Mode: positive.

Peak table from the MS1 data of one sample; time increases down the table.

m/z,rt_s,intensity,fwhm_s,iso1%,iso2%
139.965,3,1.3e1,5,-,-
118.944,6,1.1e1,7,-,-
112.961,9,1.7e1,5,-,-
182.967,10,1.3e1,4,-,-
143.958,14,2.5e1,17,-,-
186.956,15,3.1e1,4,-,-
112.956,19,1.1e1,4,-,-
130.963,20,4.2e1,9,10,-
258.888,22,1.0e1,4,-,-
142.961,23,1.6e1,6,-,-
145.929,24,3.1e1,14,-,-
112.953,25,1.2e1,3,-,-
128.950,26,5.1e1,20,-,-
117.933,28,2.4e1,6,-,-
112.954,31,1.7e1,3,-,-
139.961,31,1.3e1,6,-,-
130.966,33,5.7e1,16,-,-
142.958,35,1.3e1,2,-,-
113.961,36,3.9e1,3,-,-
107.947,36,1.1e1,3,-,-
186.957,37,2.5e1,8,-,-
117.931,40,1.7e1,4,-,-
113.965,40,4.5e1,6,-,-
101.024,42,1.1e1,4,-,-
330.847,42,6.0e1,3,-,-
296.942,42,4.6e1,4,-,-
410.918,43,5.9e1,4,-,-
301.895,43,5.2e1,3,-,-
100.024,43,4.5e1,4,-,-
399.823,43,4.3e1,4,-,-
129.024,43,3.8e1,4,-,-
411.912,43,3.2e1,4,-,-
611.870,43,3.1e1,3,-,-
734.730,43,3.0e1,3,-,-
615.852,43,2.9e1,3,-,-
105.002,43,2.3e1,5,-,-
869.814,43,2.2e1,3,-,-
110.262,43,1.7e1,3,-,-
441.869,43,6.8e1,3,-,-
201.973,43,6.8e1,3,-,-
269.945,43,5.7e1,3,-,-
527.862,43,5.3e1,4,-,-
556.847,43,5.3e1,3,-,-
483.840,43,4.9e1,4,-,-
117.946,43,4.8e1,3,-,-
587.799,43,4.1e1,4,-,-
586.803,43,4.1e1,5,-,-
613.857,43,3.8e1,4,-,-
699.723,43,2.0e1,3,-,-
903.750,43,1.4e1,3,-,-
300.896,44,6.8e1,4,-,-
383.922,44,6.6e1,3,-,-
481.846,44,4.0e1,4,-,-
263.926,44,3.2e1,4,-,-
610.876,44,2.9e1,4,-,-
152.037,44,2.7e1,4,-,-
222.904,44,2.5e1,4,-,-
496.892,44,2.5e1,4,-,-
713.767,44,2.3e1,3,-,-
744.723,44,2.1e1,3,-,-
443.876,44,4.6e1,4,-,-
145.942,44,3.3e1,4,-,-
498.895,44,2.9e1,3,-,-
543.730,47,6.3e1,3,-,-
210.883,48,4.7e1,2,-,-
446.741,51,6.8e1,3,-,-
223.966,51,3.4e1,4,-,-
116.034,51,2.7e1,4,-,-
131.051,51,6.0e1,3,-,-
120.063,51,5.6e1,4,-,-
291.127,51,2.8e1,3,-,-
203.050,52,6.3e1,4,-,-
258.110,52,6.1e1,4,-,-
513.109,54,2.9e1,3,-,-
161.089,55,4.2e1,5,-,-
261.034,56,5.8e1,5,-,-
1027.340,56,4.6e1,3,-,-
459.193,56,1.8e1,3,-,-
204.084,57,3.8e1,2,-,-
112.050,57,3.4e1,2,-,-
279.047,57,5.9e1,3,-,-
696.719,57,3.4e1,4,-,-
884.239,57,3.2e1,4,-,-
133.056,57,2.3e1,5,-,-
697.202,57,2.1e1,4,-,-
541.130,58,6.7e1,3,-,-
712.182,58,6.6e1,3,63,-
558.073,58,6.0e1,3,-,-
448.158,58,5.6e1,4,-,-
1578.469,58,5.5e1,4,-,-
696.208,58,5.4e1,2,-,-
1751.516,58,4.1e1,4,-,-
381.540,58,4.0e1,4,-,-
462.167,58,3.9e1,4,-,-
381.646,58,3.8e1,4,-,-
514.124,58,3.7e1,6,-,-
713.177,58,3.3e1,3,-,-
441.094,58,3.2e1,5,-,-
542.121,58,2.7e1,6,-,-
134.043,58,6.5e1,5,-,-
354.102,58,3.1e1,3,-,-
381.548,58,2.5e1,3,-,-
475.169,58,2.4e1,5,-,-
381.778,58,2.1e1,5,-,-
576.093,59,6.5e1,7,-,-
836.121,59,5.4e1,5,-,-
106.047,59,2.2e1,7,-,-
1201.227,59,6.2e1,4,-,-
799.116,59,5.7e1,5,-,-
1141.235,59,5.6e1,4,-,-
120.064,59,2.0e1,6,-,-
354.595,59,1.5e1,4,-,-
1545.332,60,3.9e1,5,-,-
1241.153,60,1.9e1,4,-,-
800.133,60,1.5e1,4,-,-
775.127,60,4.5e1,7,-,-
875.079,60,2.3e1,4,-,-
1217.171,60,1.9e1,3,-,-
904.062,60,1.6e1,4,-,-
861.099,61,5.0e1,3,-,-
805.164,61,4.4e1,5,-,-
397.037,61,3.1e1,4,-,-
157.010,61,1.5e1,5,-,-
455.001,61,3.6e1,4,-,-
553.046,61,2.7e1,4,-,-
1203.212,61,2.7e1,5,-,-
837.118,62,5.6e1,4,-,-
777.121,62,3.5e1,2,-,-
874.072,62,3.4e1,5,-,-
305.995,62,2.4e1,8,-,-
577.096,62,2.4e1,3,-,-
1163.232,62,1.2e1,3,-,-
495.005,63,3.2e1,4,-,-
531.046,63,3.0e1,7,-,-
175.116,63,2.6e1,7,-,-
995.061,63,1.6e1,3,-,-
433.014,64,2.1e1,9,-,-
501.023,65,1.7e1,5,-,-
285.915,65,1.1e1,5,-,-
777.105,65,1.8e1,4,-,-
495.013,66,3.9e1,5,-,-
205.944,66,1.9e1,4,-,-
462.164,66,1.4e1,4,-,-
348.072,66,4.4e1,5,-,-
530.052,66,1.9e1,5,-,-
315.912,66,1.3e1,5,-,-
322.970,67,2.7e1,4,-,-
277.968,67,5.2e1,5,-,-
367.998,67,2.4e1,4,-,-
321.966,67,2.3e1,3,-,-
361.976,67,1.6e1,4,-,-
147.072,68,4.6e1,5,-,-
276.120,68,3.2e1,4,-,-
322.080,68,1.3e1,5,-,-
139.038,69,2.2e1,6,-,-
362.990,70,3.5e1,6,-,-
325.042,70,5.5e1,4,-,-
102.051,70,1.6e1,3,-,-
276.114,71,5.7e1,4,-,-
460.199,72,2.6e1,4,-,-
128.950,72,1.7e1,5,-,-
150.077,72,1.2e1,4,-,-
451.014,72,1.1e1,3,-,-
322.073,73,2.4e1,4,-,-
514.124,74,2.8e1,3,-,-
113.963,74,1.9e1,6,-,-
414.032,74,1.3e1,6,-,-
275.988,75,5.3e1,11,-,-
738.138,75,2.3e1,6,-,-
397.035,76,2.7e1,8,-,-
158.958,76,2.6e1,4,-,-
130.970,76,1.5e1,4,-,-
157.015,76,1.2e1,7,-,-
158.965,77,1.9e1,5,-,-
145.963,77,1.1e1,6,-,-
101.022,78,1.2e1,4,-,-
112.048,79,3.7e1,2,-,-
643.153,79,2.3e1,19,-,-
115.042,79,1.5e1,6,-,-
109.027,79,1.5e1,5,-,-
308.085,79,5.1e1,4,-,-
386.030,79,3.3e1,3,-,-
147.076,79,2.4e1,5,-,-
495.003,79,1.6e1,4,-,-
173.088,79,1.3e1,3,-,-
141.960,80,2.8e1,5,-,-
377.999,80,1.2e1,3,-,-
242.986,80,6.9e1,9,-,-
124.038,80,3.3e1,4,-,-
115.036,81,1.6e1,3,-,-
169.015,81,5.2e1,5,-,-
141.015,81,1.2e1,4,-,-
275.991,82,3.2e1,3,-,-
147.073,82,2.0e1,4,-,-
128.951,82,1.9e1,6,-,-
148.056,83,2.7e1,5,-,-
465.982,83,1.5e1,4,-,-
601.053,83,1.2e1,4,-,-
141.956,83,2.9e1,4,-,-
246.981,83,2.8e1,4,-,-
469.942,84,2.1e1,6,-,-
175.021,85,4.0e1,5,-,-
492.173,85,2.7e1,4,-,-
389.966,85,1.0e1,4,-,-
104.051,86,5.1e1,5,-,-
435.948,86,4.6e1,3,-,-
269.963,86,4.2e1,4,-,-
145.013,86,2.2e1,5,-,-
102.054,86,1.3e1,6,-,-
123.056,86,2.4e1,4,-,-
134.037,86,1.9e1,9,-,-
451.946,86,1.1e1,4,-,-
322.083,88,6.5e1,9,-,-
123.006,88,1.3e1,4,-,-
322.077,89,5.8e1,7,-,-
113.021,89,5.2e1,5,-,-
125.020,89,4.6e1,5,-,-
143.033,89,3.5e1,5,-,-
148.061,89,3.3e1,6,-,-
464.968,89,1.6e1,5,-,-
141.017,89,4.5e1,3,-,-
450.968,89,2.9e1,4,-,-
452.983,89,2.2e1,6,-,-
445.948,89,1.3e1,6,-,-
425.999,90,2.0e1,6,-,-
589.062,90,3.6e1,4,-,-
394.976,91,2.9e1,4,-,-
291.959,91,1.4e1,4,-,-
111.007,91,4.3e1,6,-,-
230.991,91,3.9e1,4,-,-
215.011,91,3.0e1,3,-,-
189.120,91,2.5e1,5,-,-
322.593,91,1.6e1,5,-,-
162.074,91,1.3e1,4,-,-
157.008,92,3.8e1,6,-,-
144.061,92,2.0e1,4,-,-
335.945,92,2.9e1,6,-,-
256.123,92,2.3e1,5,-,-
248.026,92,1.8e1,6,-,-
263.952,93,3.5e1,4,-,-
588.066,93,2.0e1,3,-,-
147.071,93,1.6e1,7,-,-
158.958,96,3.8e1,6,-,-
128.948,96,2.5e1,7,-,-
141.958,96,4.8e1,9,-,-
348.066,96,3.1e1,10,-,-
673.171,96,2.8e1,7,-,-
338.092,96,2.3e1,7,-,-
568.126,96,1.3e1,6,-,-
396.021,97,1.9e1,4,-,-
145.929,97,1.1e1,6,-,-
128.951,98,2.7e1,3,-,-
277.039,98,1.3e1,5,-,-
246.957,98,1.2e1,4,-,-
104.106,99,1.6e1,7,-,-
365.083,99,1.4e1,8,-,-
130.964,100,2.6e1,16,-,-
148.059,100,1.3e1,4,-,-
163.094,100,1.1e1,4,-,-
143.951,101,1.4e1,3,-,-
275.987,102,2.0e1,4,-,-
322.582,103,1.3e1,4,-,-
158.961,104,4.5e1,8,-,-
128.951,104,3.1e1,5,-,-
127.041,104,2.5e1,4,-,-
101.022,104,1.0e1,5,-,-
143.032,105,1.4e1,5,-,-
292.124,105,1.2e1,5,-,-
104.103,106,1.1e1,7,-,-
524.181,106,2.5e1,4,-,-
305.968,106,1.6e1,5,-,-
124.046,107,5.7e1,4,-,-
121.064,107,4.8e1,5,-,-
182.076,107,4.8e1,4,-,-
147.042,107,3.2e1,5,-,-
158.956,108,5.5e1,6,-,-
741.125,108,1.3e1,6,-,-
696.068,108,7.0e1,5,57,-
556.134,108,6.5e1,3,-,-
172.059,108,3.3e1,3,-,-
291.065,108,1.3e1,3,-,-
673.157,108,1.2e1,3,-,-
270.973,108,1.2e1,4,-,-
190.064,109,3.5e1,4,-,-
313.566,109,3.1e1,5,-,-
145.936,109,1.3e1,4,-,-
186.958,110,1.9e1,6,-,-
219.134,110,1.9e1,3,-,-
128.947,110,2.4e1,4,-,-
229.153,111,6.7e1,9,-,-
158.960,111,4.3e1,3,-,-
275.987,111,1.2e1,5,-,-
199.936,112,1.4e1,4,-,-
119.047,113,6.5e1,2,-,-
298.562,113,6.2e1,3,-,-
409.080,113,4.8e1,6,-,-
269.559,113,2.5e1,4,30,-
471.040,113,2.4e1,3,-,-
360.992,113,2.4e1,3,-,-
124.044,113,1.1e1,4,-,-
539.112,113,2.2e1,4,-,-
172.950,113,1.2e1,3,-,-
328.144,114,2.6e1,3,-,-
270.165,114,1.6e1,3,-,-
358.980,115,1.9e1,5,-,-
142.048,116,5.6e1,3,-,-
188.051,116,3.7e1,2,-,-
169.007,116,2.2e1,4,-,-
158.962,119,5.0e1,3,-,-
241.150,119,4.7e1,6,-,-
141.958,120,4.7e1,7,-,-
158.958,121,5.7e1,5,-,-
128.952,121,3.1e1,5,-,-
311.123,121,2.4e1,3,-,-
186.954,121,1.8e1,4,-,-
116.069,122,2.9e1,5,-,-
193.125,123,2.0e1,4,-,-
186.957,126,2.5e1,5,-,-
114.969,126,1.3e1,6,-,-
130.050,126,1.2e1,5,-,-
141.959,127,4.7e1,7,-,-
112.960,127,1.4e1,7,-,-
184.059,127,3.5e1,3,-,-
128.948,129,4.2e1,13,-,-
123.038,130,2.2e1,4,-,-
241.147,130,1.9e1,3,-,-
481.098,131,5.8e1,3,-,-
143.956,131,1.1e1,4,-,-
221.091,132,2.6e1,3,-,-
114.970,133,1.6e1,4,-,-
130.965,133,4.8e1,29,-,-
112.951,133,1.0e1,4,-,-
150.054,134,5.5e1,3,-,-
187.053,134,1.1e1,2,-,-
111.016,134,1.8e1,4,-,-
182.079,134,1.3e1,4,-,-
145.931,135,2.1e1,3,-,-
412.046,135,1.1e1,3,-,-
275.134,136,1.4e1,6,-,-
128.952,136,4.5e1,8,-,-
296.119,136,2.6e1,3,-,-
158.004,136,1.0e1,3,-,-
303.149,138,2.0e1,5,-,-
141.956,139,4.2e1,10,-,-
540.112,139,2.4e1,2,-,-
140.045,139,1.7e1,3,-,-
115.958,139,1.2e1,5,-,-
166.081,140,1.1e1,4,-,-
307.071,141,1.2e1,7,-,-
141.958,142,4.3e1,5,-,-
143.963,142,1.1e1,3,-,-
142.961,143,1.0e1,4,-,-
157.999,143,1.7e1,3,-,-
215.140,144,1.9e1,5,-,-
145.930,144,1.6e1,9,-,-
179.044,145,2.3e1,6,-,-
321.085,146,2.5e1,4,-,-
121.083,146,2.4e1,4,-,-
103.075,146,2.2e1,2,-,-
143.066,147,5.5e1,2,-,-
128.949,148,4.8e1,11,-,-
141.959,151,4.2e1,23,-,-
128.953,152,4.5e1,4,-,-
131.048,153,6.3e1,3,-,-
103.052,153,2.4e1,3,-,-
149.056,154,3.1e1,3,-,-
452.167,154,2.5e1,5,-,-
179.065,156,3.3e1,4,-,-
100.507,156,1.1e1,3,-,-
311.119,156,5.5e1,2,-,-
186.957,157,3.3e1,7,-,-
157.999,157,1.3e1,8,-,-
369.086,158,1.1e1,3,-,-
169.047,159,2.2e1,2,-,-
317.181,159,2.1e1,3,-,-
422.147,159,2.0e1,5,-,-
386.102,159,1.0e1,6,-,-
369.995,159,5.6e1,2,-,-
155.031,159,3.9e1,2,-,-
137.022,159,1.3e1,3,-,-
112.956,160,1.4e1,9,-,-
123.043,160,2.1e1,4,-,-
382.167,160,2.0e1,4,-,-
165.049,161,2.3e1,2,-,-
433.183,161,1.5e1,3,-,-
114.969,161,1.3e1,9,-,-
308.086,163,6.9e1,3,-,-
202.105,163,4.5e1,3,-,-
201.121,164,2.2e1,3,-,-
360.209,164,1.1e1,3,-,-
279.134,165,4.3e1,4,-,-
157.994,166,1.0e1,5,-,-
405.156,166,1.3e1,4,-,-
113.963,167,5.7e1,62,-,-
259.040,167,3.0e1,3,-,-
243.130,167,2.1e1,4,-,-
112.013,169,1.3e1,3,-,-
114.969,170,1.2e1,7,-,-
110.015,170,1.1e1,4,-,-
158.003,172,1.7e1,6,-,-
